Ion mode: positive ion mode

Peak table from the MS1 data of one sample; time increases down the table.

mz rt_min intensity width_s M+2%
459.105 0.32 7.9e3 1 -
524.998 0.32 6.3e3 1 -
337.011 0.32 5.4e3 1 -
488.960 0.32 2.9e3 1 -
630.955 0.33 9.7e3 1 -
456.849 0.33 7.8e3 2 -
646.929 0.33 7.6e3 2 -
440.872 0.33 7.5e3 1 -
361.002 0.33 7.2e3 2 -
189.161 0.33 7.1e3 2 -
209.049 0.33 6.6e3 1 -
426.993 0.33 6.2e3 1 -
524.836 0.33 5.9e3 1 -
424.897 0.33 4.8e3 2 -
345.029 0.33 4.7e3 1 -
508.862 0.33 4.5e3 2 -
564.967 0.33 4.4e3 1 -
171.150 0.33 4.3e3 2 -
580.939 0.33 4.3e3 1 -
472.824 0.33 4.0e3 1 -
766.931 0.33 3.7e3 1 -
592.822 0.33 3.6e3 1 -
436.944 0.33 3.4e3 2 -
372.886 0.33 3.1e3 1 -
471.136 0.33 2.8e3 1 -
624.935 0.33 2.8e3 1 -
356.908 0.33 2.3e3 2 -
336.845 0.33 1.2e4 2 -
124.922 0.33 1.2e4 1 -
106.950 0.33 1.2e4 1 -
782.742 0.33 1.1e4 1 -
464.866 0.33 1.1e4 1 -
412.851 0.33 1.1e4 1 -
646.764 0.33 1.0e4 1 -
430.917 0.33 7.8e3 1 -
590.973 0.33 6.9e3 1 -
650.857 0.33 5.7e3 1 -
428.822 0.33 5.7e3 1 -
351.992 0.33 5.4e3 1 -
367.963 0.33 5.0e3 1 -
355.060 0.33 3.8e3 1 -
540.812 0.33 3.6e3 1 -
608.804 0.33 3.2e3 1 -
555.956 0.33 2.2e3 1 -
197.101 0.34 7.3e3 2 -
179.092 0.34 5.0e3 2 -
213.077 0.34 1.0e4 2 -
203.933 0.34 7.6e3 1 -
177.025 0.34 4.5e3 2 -
212.852 0.34 3.0e3 1 -
507.165 0.34 2.2e3 2 -
180.904 0.35 4.4e3 1 -
229.982 0.35 3.9e3 1 -
376.977 0.35 3.6e3 3 -
169.059 0.35 1.1e4 1 -
263.015 0.35 9.3e3 2 -
290.149 0.35 8.4e3 1 -
151.048 0.35 8.2e3 1 -
278.987 0.35 7.9e3 1 -
152.033 0.35 7.9e3 2 -
414.004 0.35 6.6e3 1 -
353.055 0.35 6.1e3 1 -
514.342 0.35 5.6e3 2 -
442.006 0.35 5.1e3 2 -
164.010 0.35 4.7e3 1 -
432.225 0.35 3.6e3 2 -
288.986 0.35 3.6e3 1 -
310.043 0.35 3.0e3 1 -
157.108 0.35 3.0e3 2 -
346.211 0.35 2.9e3 1 -
155.043 0.35 2.8e3 2 -
332.198 0.35 2.3e3 1 -
487.217 0.35 2.2e3 1 -
336.012 0.35 2.0e3 2 -
405.204 0.35 2.0e3 2 -
390.206 0.35 1.9e3 2 -
430.014 0.36 1.0e4 1 -
320.978 0.36 8.5e3 2 -
451.992 0.36 6.6e3 1 -
305.003 0.36 6.4e3 2 -
344.035 0.36 6.3e3 2 -
417.250 0.36 5.6e3 1 -
253.007 0.36 5.1e3 2 -
346.040 0.36 5.0e3 3 -
305.920 0.36 4.8e3 1 -
420.016 0.36 4.7e3 1 -
360.032 0.36 3.5e3 2 -
544.351 0.36 3.1e3 1 -
336.951 0.36 2.8e3 2 -
140.067 0.36 2.7e3 2 -
333.188 0.36 2.6e3 2 -
331.200 0.36 2.4e3 1 -
186.076 0.36 2.3e3 2 -
244.168 0.36 2.0e3 1 -
284.081 0.36 9.6e3 2 -
102.056 0.36 7.5e3 2 -
324.049 0.36 7.1e3 2 -
221.187 0.36 6.3e3 2 -
192.025 0.36 5.7e3 3 -
276.157 0.36 4.7e3 2 -
